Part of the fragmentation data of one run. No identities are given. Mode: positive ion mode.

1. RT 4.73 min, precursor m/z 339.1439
DOMINANT | 173.096 / 187.112 / 201.091 / 215.107 / 229.122 / 233.116 / 257.118 / 261.114 / 275.129 / 279.130 / 303.124 / 307.128 / 321.136 / 322.131
MAJOR | 119.086 / 131.086 / 145.101 / 147.080 / 157.101 / 159.080 / 159.117 / 161.096 / 171.117 / 175.112 / 189.091 / 191.107 / 203.106 / 205.122 / 219.102 / 243.101 / 247.098 / 247.134 / 272.092 / 275.100 / 289.112 / 293.140

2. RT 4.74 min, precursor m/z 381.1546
DOMINANT | 215.107 / 229.122 / 257.117 / 285.113 / 299.128 / 303.125 / 317.139 / 335.151 / 345.134 / 349.139 / 363.146
MAJOR | 145.101 / 157.101 / 159.081 / 161.096 / 171.117 / 173.096 / 187.111 / 197.096 / 199.112 / 201.091 / 203.106 / 211.112 / 213.092 / 213.128 / 229.086 / 239.107 / 243.101 / 243.138 / 271.133 / 275.129 / 289.110 / 289.145 / 321.140 / 331.124 / 364.139

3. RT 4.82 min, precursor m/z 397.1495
DOMINANT | 157.101 / 203.107 / 213.091 / 215.106 / 227.107 / 231.101 / 245.117 / 255.102 / 273.113 / 287.128 / 301.107 / 315.123 / 319.120 / 333.135 / 361.127 / 365.129 / 379.137 / 380.132 / 397.154
MAJOR | 145.101 / 173.096 / 185.096 / 199.112 / 201.091 / 217.086 / 229.122 / 241.087 / 241.122 / 259.096 / 259.133 / 269.118 / 305.140 / 337.131 / 347.115 / 351.146 / 362.126

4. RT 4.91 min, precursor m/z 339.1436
DOMINANT | 145.101 / 173.096 / 187.111 / 201.091 / 215.107 / 219.101 / 229.122 / 233.116 / 243.101 / 257.118 / 261.113 / 275.128 / 293.139 / 303.123 / 307.127 / 321.135 / 322.131
MAJOR | 105.070 / 109.065 / 119.086 / 157.101 / 159.080 / 159.117 / 161.096 / 171.117 / 187.075 / 189.091 / 191.106 / 196.097 / 205.122 / 231.138 / 247.098 / 247.131 / 262.108 / 272.092 / 279.128

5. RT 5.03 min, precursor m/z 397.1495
DOMINANT | 109.065 / 157.101 / 173.096 / 185.096 / 187.112 / 189.091 / 199.112 / 201.091 / 203.106 / 213.091 / 215.107 / 227.106 / 229.122 / 231.101 / 241.086 / 245.117 / 255.102 / 255.138 / 259.096 / 273.113 / 287.092 / 287.129 / 291.123 / 301.108 / 315.123 / 315.159 / 319.120 / 333.134 / 347.115 / 351.145 / 361.127 / 365.128 / 379.141 / 379.183 / 380.132 / 397.154

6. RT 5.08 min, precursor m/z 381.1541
DOMINANT | 104.071 / 215.106 / 229.122 / 243.101 / 250.084 / 257.116 / 271.133 / 285.113 / 299.128 / 303.125 / 317.139 / 335.151 / 345.133 / 349.137 / 363.144 / 381.159
MAJOR | 87.045 / 119.086 / 157.101 / 159.117 / 171.117 / 173.096 / 187.112 / 189.091 / 201.091 / 211.112 / 213.128 / 229.084 / 239.107 / 243.137 / 275.129 / 289.145 / 321.139 / 331.124 / 345.170 / 364.139

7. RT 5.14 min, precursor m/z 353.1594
DOMINANT | 157.101 / 173.096 / 187.112 / 201.091 / 201.127 / 215.107 / 229.122 / 243.138 / 247.133 / 257.116 / 271.133 / 275.092 / 275.128 / 289.144 / 307.155 / 317.139 / 321.143 / 335.150 / 336.147 / 353.164
MAJOR | 145.101 / 159.117 / 161.096 / 171.117 / 185.096 / 187.076 / 189.091 / 219.100 / 229.086 / 233.116 / 243.101 / 247.094 / 261.110 / 289.110 / 307.118 / 335.113

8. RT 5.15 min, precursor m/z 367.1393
DOMINANT | 201.091 / 215.107 / 229.122 / 243.101 / 261.113 / 289.109 / 303.124 / 321.135 / 331.155 / 335.121 / 349.131 / 367.143
MAJOR | 145.101 / 157.101 / 159.080 / 161.096 / 171.117 / 173.096 / 187.112 / 199.112 / 203.107 / 211.111 / 217.121 / 229.086 / 243.138 / 257.117 / 257.153 / 271.097 / 275.130 / 285.113 / 285.149 / 303.160 / 331.118 / 335.160 / 349.166 / 350.165

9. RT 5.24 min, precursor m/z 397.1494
DOMINANT | 157.101 / 171.116 / 173.096 / 185.096 / 187.112 / 189.091 / 201.091 / 203.107 / 213.091 / 213.127 / 215.106 / 217.086 / 227.106 / 231.101 / 241.122 / 245.117 / 255.102 / 259.097 / 273.113 / 287.129 / 291.124 / 301.108 / 301.144 / 315.124 / 319.119 / 333.135 / 347.114 / 351.146 / 361.128 / 361.166 / 365.128 / 379.134 / 379.178 / 380.131 / 380.183 / 397.154

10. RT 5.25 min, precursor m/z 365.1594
DOMINANT | 173.096 / 199.112 / 213.091 / 213.127 / 241.122 / 255.139 / 259.134 / 273.150 / 283.133 / 287.129 / 301.145 / 319.156 / 329.139 / 333.144 / 347.151
MAJOR | 145.101 / 157.101 / 159.081 / 171.117 / 185.096 / 187.112 / 201.091 / 203.106 / 215.107 / 217.122 / 227.107 / 245.116 / 255.110 / 259.093 / 269.118 / 273.114 / 301.114 / 305.144 / 319.119 / 347.113 / 348.146

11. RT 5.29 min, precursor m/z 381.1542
DOMINANT | 215.107 / 229.122 / 243.101 / 257.117 / 271.134 / 285.113 / 299.128 / 303.124 / 317.139 / 335.150 / 345.133 / 349.137 / 363.142 / 381.159
MAJOR | 101.060 / 105.070 / 119.086 / 145.101 / 157.101 / 159.080 / 171.117 / 173.096 / 187.111 / 201.091 / 203.106 / 211.112 / 213.127 / 229.086 / 239.106 / 243.138 / 271.098 / 275.129 / 299.165 / 321.138 / 331.120 / 345.171

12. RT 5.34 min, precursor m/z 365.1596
DOMINANT | 301.144 / 333.143 / 347.151 / 365.163
MAJOR | 143.086 / 145.101 / 157.101 / 161.096 / 171.117 / 173.096 / 185.096 / 187.112 / 199.112 / 201.091 / 203.107 / 213.091 / 213.127 / 215.107 / 217.122 / 227.106 / 229.122 / 231.100 / 241.121 / 245.115 / 255.137 / 259.098 / 259.134 / 269.118 / 273.116 / 273.150 / 283.134 / 287.130 / 301.111 / 305.142 / 319.156 / 329.139

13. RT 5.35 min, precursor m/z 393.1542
DOMINANT | 375.143 / 393.159
MAJOR | 145.101 / 157.101 / 171.117 / 173.096 / 185.096 / 187.112 / 195.117 / 199.112 / 213.091 / 213.127 / 215.107 / 223.112 / 227.107 / 241.122 / 243.138 / 245.115 / 255.100 / 255.138 / 269.118 / 273.111 / 283.134 / 287.129 / 297.113 / 301.145 / 311.128 / 311.165 / 315.124 / 329.139 / 333.138 / 347.152 / 357.131 / 357.171 / 361.137 / 375.192

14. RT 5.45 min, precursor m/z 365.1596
DOMINANT | 227.106 / 241.122 / 287.129 / 301.145 / 319.155 / 333.143 / 347.151 / 365.164
MAJOR | 145.101 / 157.101 / 159.080 / 159.117 / 171.117 / 173.096 / 185.096 / 185.132 / 187.112 / 199.112 / 201.091 / 213.128 / 215.107 / 217.085 / 229.122 / 231.137 / 245.116 / 255.138 / 259.134 / 269.118 / 273.114 / 273.149 / 283.133 / 301.113 / 305.143 / 329.139 / 333.106 / 348.147

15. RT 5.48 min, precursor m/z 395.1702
DOMINANT | 215.107 / 229.122 / 243.138 / 253.122 / 257.117 / 271.134 / 285.149 / 299.129 / 313.144 / 317.140 / 331.155 / 359.150 / 363.154 / 377.163 / 395.175
MAJOR | 157.102 / 171.117 / 173.096 / 185.096 / 197.097 / 199.112 / 201.091 / 211.112 / 225.127 / 227.107 / 229.086 / 239.107 / 243.101 / 257.081 / 271.098 / 285.113 / 289.109 / 289.145 / 303.125 / 317.103 / 378.159

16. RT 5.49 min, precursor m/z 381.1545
DOMINANT | 215.106 / 229.122 / 243.101 / 257.117 / 285.113 / 299.128 / 303.124 / 317.139 / 335.150 / 345.133 / 349.135 / 363.141 / 381.160
MAJOR | 145.101 / 157.101 / 159.117 / 171.117 / 173.096 / 183.117 / 185.133 / 187.112 / 197.096 / 199.112 / 201.091 / 203.106 / 211.112 / 213.128 / 229.085 / 243.138 / 261.113 / 271.098 / 271.133 / 275.128 / 321.137 / 331.120 / 345.171

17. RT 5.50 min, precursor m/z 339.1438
DOMINANT | 145.101 / 173.096 / 187.112 / 201.091 / 205.122 / 215.107 / 219.101 / 233.116 / 261.111 / 275.128 / 293.139 / 321.134
MAJOR | 119.086 / 149.096 / 157.101 / 159.080 / 159.117 / 161.096 / 171.117 / 175.112 / 177.091 / 187.075 / 189.091 / 191.106 / 205.085 / 229.085 / 229.122 / 243.101 / 247.094 / 247.132 / 257.117 / 279.124 / 289.108 / 303.123 / 303.159 / 307.124

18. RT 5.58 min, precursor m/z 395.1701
DOMINANT | 157.101 / 215.106 / 229.122 / 243.102 / 243.138 / 253.123 / 271.133 / 285.149 / 299.129 / 313.144 / 317.140 / 331.155 / 359.150 / 363.153 / 377.163 / 395.174
MAJOR | 159.081 / 161.096 / 173.096 / 185.096 / 199.112 / 201.091 / 211.112 / 227.107 / 229.086 / 239.107 / 257.116 / 271.097 / 285.113 / 289.108 / 303.125 / 317.103 / 335.154 / 345.136 / 349.164 / 378.157

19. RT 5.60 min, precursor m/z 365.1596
DOMINANT | 241.122 / 287.129 / 301.144 / 319.155 / 329.139 / 347.151 / 365.164
MAJOR | 119.086 / 145.101 / 147.080 / 157.101 / 169.102 / 171.117 / 173.096 / 185.097 / 199.112 / 201.091 / 203.106 / 213.091 / 213.127 / 215.106 / 217.122 / 227.106 / 231.101 / 231.138 / 245.116 / 255.138 / 259.094 / 259.133 / 269.118 / 273.114 / 273.149 / 283.133 / 305.143 / 315.125 / 333.141

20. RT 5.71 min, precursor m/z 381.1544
DOMINANT | 201.091 / 215.107 / 229.122 / 257.117 / 275.128 / 285.113 / 299.128 / 303.124 / 317.139 / 331.118 / 335.150 / 349.136 / 363.144 / 381.151
MAJOR | 145.101 / 157.101 / 171.117 / 173.096 / 187.112 / 197.097 / 199.112 / 211.113 / 213.127 / 217.122 / 239.107 / 241.122 / 243.101 / 243.138 / 261.113 / 271.097 / 271.133 / 289.108 / 289.144 / 321.136 / 345.133 / 345.170

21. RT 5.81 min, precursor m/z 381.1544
DOMINANT | 157.101 / 159.080 / 171.117 / 173.096 / 187.112 / 201.091 / 215.106 / 229.122 / 243.101 / 243.137 / 257.117 / 271.133 / 275.128 / 285.112 / 303.123 / 317.139 / 331.119 / 335.149 / 345.170 / 349.131 / 363.144 / 381.152
MAJOR | 119.086 / 145.101 / 159.117 / 197.096 / 201.127 / 211.112 / 229.086 / 261.113 / 285.148 / 289.144 / 299.128 / 317.174 / 321.135 / 345.133

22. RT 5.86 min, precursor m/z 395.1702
DOMINANT | 173.096 / 211.112 / 215.107 / 225.127 / 229.123 / 243.137 / 253.123 / 257.117 / 271.133 / 285.149 / 299.128 / 313.144 / 317.139 / 331.155 / 345.135 / 359.150 / 363.151 / 377.159 / 395.174
MAJOR | 145.101 / 157.101 / 171.117 / 183.117 / 185.096 / 201.091 / 203.107 / 213.092 / 227.107 / 229.086 / 239.107 / 243.102 / 285.113 / 289.144 / 335.150 / 349.166 / 360.151

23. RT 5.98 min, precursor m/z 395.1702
DOMINANT | 119.086 / 157.101 / 164.070 / 203.106 / 211.112 / 215.107 / 229.122 / 243.101 / 243.138 / 253.122 / 257.117 / 271.133 / 285.113 / 285.149 / 289.144 / 299.128 / 313.144 / 317.139 / 331.155 / 359.149 / 363.150 / 377.161 / 395.174
MAJOR | 171.117 / 173.096 / 185.096 / 187.112 / 189.091 / 196.097 / 213.127 / 225.127 / 239.106 / 303.126 / 335.151 / 345.134 / 349.166

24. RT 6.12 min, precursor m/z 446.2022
DOMINANT | 231.101 / 245.118 / 273.113 / 291.123 / 301.107 / 319.118 / 333.133 / 337.129 / 351.144 / 361.128 / 365.161 / 379.139 / 393.151 / 397.151 / 411.167 / 446.200
MAJOR | 167.070 / 175.075 / 177.091 / 189.091 / 203.107 / 217.086 / 219.102 / 241.086 / 259.098 / 259.133 / 277.108 / 287.092 / 287.128 / 305.103 / 305.138 / 315.123 / 347.113 / 351.106 / 365.118 / 369.156

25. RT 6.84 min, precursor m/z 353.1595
DOMINANT | 215.107 / 275.127 / 353.157
MAJOR | 109.065 / 119.086 / 133.101 / 135.081 / 145.101 / 157.101 / 159.081 / 159.117 / 171.117 / 173.096 / 177.091 / 187.076 / 187.112 / 189.091 / 191.107 / 201.091 / 201.127 / 205.086 / 205.122 / 219.102 / 229.123 / 233.117 / 243.102 / 247.096 / 247.133 / 257.116 / 261.113 / 289.143 / 293.138 / 303.122 / 307.153 / 321.133 / 335.148

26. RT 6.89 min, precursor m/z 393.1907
DOMINANT | 107.086 / 157.101 / 183.117 / 199.112 / 213.127 / 215.106 / 227.107 / 241.123 / 255.101 / 255.138 / 269.118 / 269.154 / 273.113 / 283.133 / 287.128 / 297.149 / 301.108 / 301.144 / 315.123 / 315.159 / 329.176 / 343.155 / 357.170 / 361.125 / 375.138 / 375.184 / 393.195
MAJOR | 109.065 / 173.096 / 185.097 / 187.112 / 211.112 / 213.092 / 229.122 / 245.117 / 333.134

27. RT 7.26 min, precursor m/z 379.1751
DOMINANT | 171.117 / 199.112 / 227.107 / 241.122 / 255.138 / 259.133 / 269.118 / 283.133 / 287.128 / 301.144 / 315.159 / 319.157 / 329.139 / 347.150 / 361.164
MAJOR | 157.101 / 159.117 / 161.096 / 173.096 / 185.096 / 187.112 / 189.091 / 213.092 / 213.127 / 227.143 / 229.122 / 231.101 / 245.117 / 255.103 / 259.094 / 269.154 / 273.114 / 273.149 / 319.124 / 333.170 / 343.154

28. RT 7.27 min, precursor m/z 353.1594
DOMINANT | 119.086 / 159.080 / 173.096 / 187.112 / 201.091 / 205.122 / 215.107 / 219.102 / 229.122 / 233.117 / 243.101 / 247.134 / 257.117 / 261.112 / 275.128 / 293.139 / 303.123 / 307.154 / 321.134 / 335.149 / 353.158
MAJOR | 107.086 / 133.101 / 145.101 / 157.101 / 159.117 / 161.096 / 171.117 / 175.075 / 187.076 / 189.091 / 191.107 / 229.087 / 243.137 / 247.095 / 335.186

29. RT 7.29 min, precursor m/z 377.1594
DOMINANT | 359.148 / 377.158
MAJOR | 81.070 / 109.065 / 137.060 / 145.101 / 157.101 / 169.101 / 171.117 / 173.096 / 187.112 / 203.070 / 211.112 / 215.106 / 225.127 / 229.122 / 239.107 / 243.102 / 243.138 / 253.123 / 257.117 / 257.154 / 267.138 / 271.133 / 285.112 / 285.149 / 299.128 / 299.164 / 313.143 / 317.139 / 327.159 / 331.154 / 341.143 / 341.172 / 345.134 / 359.186

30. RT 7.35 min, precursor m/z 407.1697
DOMINANT | 269.117 / 329.138 / 407.167
MAJOR | 105.070 / 107.086 / 109.065 / 145.102 / 157.101 / 159.080 / 195.117 / 197.132 / 199.112 / 213.127 / 223.114 / 225.128 / 227.107 / 241.123 / 255.102 / 255.138 / 269.153 / 283.133 / 283.169 / 287.128 / 297.113 / 297.149 / 301.144 / 311.128 / 311.164 / 315.123 / 329.175 / 343.154 / 347.150 / 357.133 / 375.142 / 389.151 / 389.201

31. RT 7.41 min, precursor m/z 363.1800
DOMINANT | 229.122 / 243.138 / 257.154 / 285.149 / 299.165 / 317.175 / 345.170 / 363.184
MAJOR | 119.086 / 157.101 / 171.117 / 173.096 / 183.117 / 185.132 / 187.112 / 197.132 / 201.091 / 211.112 / 215.106 / 225.092 / 225.127 / 239.107 / 239.143 / 243.101 / 253.123 / 257.118 / 267.139 / 271.098 / 271.133 / 271.170 / 285.113 / 303.124 / 303.160 / 313.144 / 327.159 / 331.155

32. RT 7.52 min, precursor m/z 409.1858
DOMINANT | 173.096 / 201.091 / 211.112 / 215.107 / 225.128 / 229.122 / 239.107 / 243.102 / 243.138 / 253.122 / 257.117 / 271.133 / 285.148 / 299.128 / 313.143 / 317.139 / 331.154 / 359.148 / 377.161
MAJOR | 93.070 / 109.065 / 119.086 / 121.101 / 133.101 / 149.096 / 157.101 / 161.096 / 183.117 / 185.096 / 227.107 / 229.086 / 271.096 / 285.112 / 289.144 / 303.123 / 391.175

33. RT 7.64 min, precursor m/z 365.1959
DOMINANT | 119.086 / 145.101 / 157.101 / 159.117 / 161.096 / 171.116 / 173.096 / 185.096 / 185.133 / 199.112 / 203.107 / 213.092 / 213.127 / 217.122 / 227.107 / 227.142 / 231.102 / 231.138 / 241.122 / 245.117 / 255.102 / 259.133 / 259.169 / 269.152 / 273.112 / 273.149 / 277.180 / 283.169 / 287.128 / 287.164 / 301.180 / 305.138 / 315.123 / 329.175 / 333.133 / 347.186

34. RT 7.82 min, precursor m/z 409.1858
DOMINANT | 211.112 / 215.107 / 225.128 / 229.122 / 239.107 / 243.138 / 253.122 / 257.117 / 271.133 / 285.149 / 299.128 / 313.143 / 317.138 / 331.154 / 359.149 / 377.160
MAJOR | 107.086 / 119.086 / 133.101 / 145.101 / 157.101 / 171.117 / 173.096 / 183.116 / 187.112 / 197.096 / 201.091 / 203.107 / 243.102 / 257.154 / 275.128 / 289.144 / 303.159 / 327.123 / 391.172 / 392.175

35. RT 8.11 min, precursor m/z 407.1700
DOMINANT | 119.086 / 143.086 / 157.101 / 171.117 / 177.091 / 199.112 / 213.091 / 213.127 / 215.107 / 217.122 / 223.112 / 227.107 / 227.142 / 241.123 / 255.102 / 255.138 / 269.118 / 269.151 / 283.133 / 283.169 / 287.128 / 297.112 / 297.148 / 301.143 / 311.164 / 315.123 / 315.159 / 329.138 / 329.175 / 339.159 / 347.149 / 357.169 / 375.141 / 375.181 / 389.153 / 389.200

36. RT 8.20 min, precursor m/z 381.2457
DOMINANT | 381.246
MAJOR | 81.071 / 93.070 / 107.086 / 133.101 / 177.127 / 243.138 / 271.133
MINOR | 91.055 / 95.086 / 105.070 / 119.086 / 121.065 / 121.101 / 131.086 / 145.101 / 147.080 / 147.117 / 157.101 / 159.117 / 161.096 / 171.117 / 173.096 / 187.112 / 205.159 / 215.107 / 229.122 / 257.117 / 261.112 / 289.143 / 303.159 / 318.178 / 331.154 / 346.173 / 349.165 / 363.181

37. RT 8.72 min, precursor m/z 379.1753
DOMINANT | 157.102 / 159.117 / 171.117 / 199.112 / 203.107 / 213.127 / 217.122 / 227.107 / 231.138 / 241.122 / 259.133 / 269.117 / 273.149 / 283.133 / 287.128 / 301.143 / 301.180 / 379.173
MAJOR | 95.050 / 107.086 / 119.086 / 135.080 / 143.086 / 145.101 / 173.097 / 185.096 / 201.128 / 245.117 / 255.138 / 269.154 / 287.164 / 319.155 / 329.138 / 329.175 / 347.149 / 361.202

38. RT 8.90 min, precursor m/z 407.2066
DOMINANT | 407.204
MAJOR | 95.086 / 105.070 / 107.086 / 109.065 / 119.086 / 133.101 / 159.116 / 169.102 / 171.117 / 187.112 / 195.118 / 199.112 / 213.091 / 213.127 / 223.113 / 225.128 / 227.107 / 229.123 / 241.124 / 251.144 / 255.102 / 255.137 / 269.118 / 269.154 / 283.133 / 297.148 / 301.144 / 311.164 / 315.123 / 315.159 / 329.138 / 329.175 / 357.170 / 375.181 / 389.194

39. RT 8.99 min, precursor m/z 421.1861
DOMINANT | 421.182
MAJOR | 107.086 / 109.065 / 119.086 / 123.081 / 131.086 / 133.102 / 145.101 / 157.101 / 159.080 / 159.117 / 173.097 / 183.116 / 185.096 / 185.133 / 213.128 / 223.113 / 227.108 / 229.123 / 241.122 / 255.139 / 265.122 / 269.119 / 283.133 / 283.170 / 297.149 / 301.144 / 311.128 / 311.165 / 325.180 / 329.139 / 343.156 / 343.188 / 361.162 / 371.185 / 389.154

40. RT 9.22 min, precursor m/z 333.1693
DOMINANT | 333.168
MAJOR | 157.101 / 171.117 / 185.132 / 199.112 / 213.128 / 227.107 / 227.142 / 241.122 / 255.138 / 259.133 / 273.149 / 287.165 / 301.144 / 315.159 / 315.196
MINOR | 95.086 / 105.070 / 107.086 / 119.086 / 135.081 / 143.086 / 145.101 / 159.081 / 159.117 / 161.096 / 173.096 / 173.133 / 185.096 / 195.117 / 199.148 / 209.133 / 213.092 / 231.138 / 273.112 / 287.201

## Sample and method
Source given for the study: environmental samples
MS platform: Q Exactive
Preparation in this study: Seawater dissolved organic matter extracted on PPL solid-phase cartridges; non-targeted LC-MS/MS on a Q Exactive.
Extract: PPL solid-phase extraction
Material: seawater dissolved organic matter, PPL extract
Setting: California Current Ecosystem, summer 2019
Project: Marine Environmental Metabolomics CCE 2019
